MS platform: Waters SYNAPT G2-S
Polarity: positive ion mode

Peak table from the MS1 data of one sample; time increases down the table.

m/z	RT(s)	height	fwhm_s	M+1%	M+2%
799.529	833	3.1e4	26	-	-
799.430	833	2.9e4	21	24	-
763.226	833	2.7e4	21	-	-
763.184	833	2.7e4	16	-	-
730.047	833	2.6e4	17	-	-
799.621	833	2.6e4	16	-	-
799.573	833	2.6e4	16	-	-
763.276	833	2.5e4	17	-	-
839.304	833	2.4e4	16	-	-
763.366	833	2.3e4	25	-	-
763.323	833	2.3e4	21	-	-
763.142	833	1.9e4	16	-	-
799.337	833	1.8e4	30	-	-
839.649	833	1.7e4	21	-	-
763.045	833	1.3e4	17	-	-
799.662	833	1.3e4	30	48	-
785.994	833	1.2e4	16	-	-
785.591	833	1.1e4	30	-	-
799.811	833	1.1e4	21	-	-
841.499	833	1.0e4	30	-	-
840.500	833	9.9e3	37	-	-
841.200	833	9.4e3	16	62	-
832.401	833	8.5e3	39	-	-
765.044	833	8.0e3	30	-	-
767.003	833	7.8e3	21	-	-
801.290	833	7.6e3	25	-	-
841.401	833	7.5e3	26	-	-
841.106	833	7.2e3	30	70	-
801.569	833	7.1e3	60	106	-
842.407	833	7.0e3	47	-	-
840.557	833	7.0e3	39	81	75
764.956	833	6.9e3	21	-	-
801.765	833	6.8e3	17	-	-
705.182	838	6.3e5	12	23	12
689.208	838	3.6e5	12	24	7
799.480	838	2.9e4	21	-	-
839.351	838	2.2e4	17	39	46
763.095	838	1.6e4	26	-	-
839.205	838	1.2e4	17	-	-
839.595	838	1.1e4	26	57	-
841.454	838	9.7e3	22	109	-
839.414	838	9.6e3	30	-	-
840.397	838	8.2e3	26	-	-
839.692	838	7.9e3	39	-	-
801.381	838	6.8e3	38	-	-
808.892	842	2.2e4	17	-	-
808.693	842	2.0e4	21	-	-
808.948	842	1.8e4	30	51	34
808.995	842	1.6e4	17	52	-
770.281	842	1.4e4	17	-	-
770.380	842	1.3e4	21	-	-
809.045	842	1.1e4	17	-	-
809.147	842	1.0e4	17	-	-
770.467	842	7.4e3	25	-	-
761.982	859	1.9e4	17	-	-
762.126	859	1.8e4	17	-	-
761.839	859	1.7e4	21	-	-
761.695	859	1.2e4	26	-	-
762.269	859	1.0e4	17	-	-
762.407	859	9.6e3	38	-	-
763.310	859	7.8e3	55	73	-
820.794	868	7.8e3	21	-	-
820.999	868	7.5e3	25	-	-
363.115	872	1.1e4	22	-	-
822.555	877	9.7e3	26	-	-
820.181	877	7.7e3	33	-	-
172.108	889	7.9e3	16	-	-
813.961	893	2.7e4	21	-	-
828.873	893	1.7e4	25	-	-
765.088	893	1.5e4	16	-	-
760.048	893	1.2e4	17	-	-
764.923	893	1.1e4	16	73	-
689.353	893	1.0e4	21	-	-
817.687	893	9.8e3	33	-	-
746.719	893	9.4e3	26	-	-
816.232	893	8.5e3	17	-	-
829.239	893	8.4e3	17	-	-
759.965	893	8.2e3	21	-	-
827.420	893	8.1e3	16	38	-
688.814	893	7.9e3	21	-	-
814.142	898	4.1e4	17	-	-
746.381	898	3.9e4	21	-	-
746.296	898	3.7e4	21	-	-
814.234	898	3.5e4	21	-	-
814.050	898	3.5e4	17	-	-
746.212	898	3.1e4	21	101	-
814.327	898	3.0e4	21	-	-
814.414	898	2.5e4	25	-	-
746.631	898	2.1e4	21	-	-
746.131	898	2.0e4	17	197	-
689.044	898	1.9e4	21	-	-
688.968	898	1.9e4	17	-	-
828.784	898	1.8e4	21	-	-
759.801	898	1.7e4	17	-	-
829.056	898	1.6e4	17	-	-
828.965	898	1.6e4	17	-	-
813.865	898	1.6e4	17	34	-
759.885	898	1.6e4	17	-	-
689.201	898	1.6e4	17	-	-
689.121	898	1.5e4	25	-	-
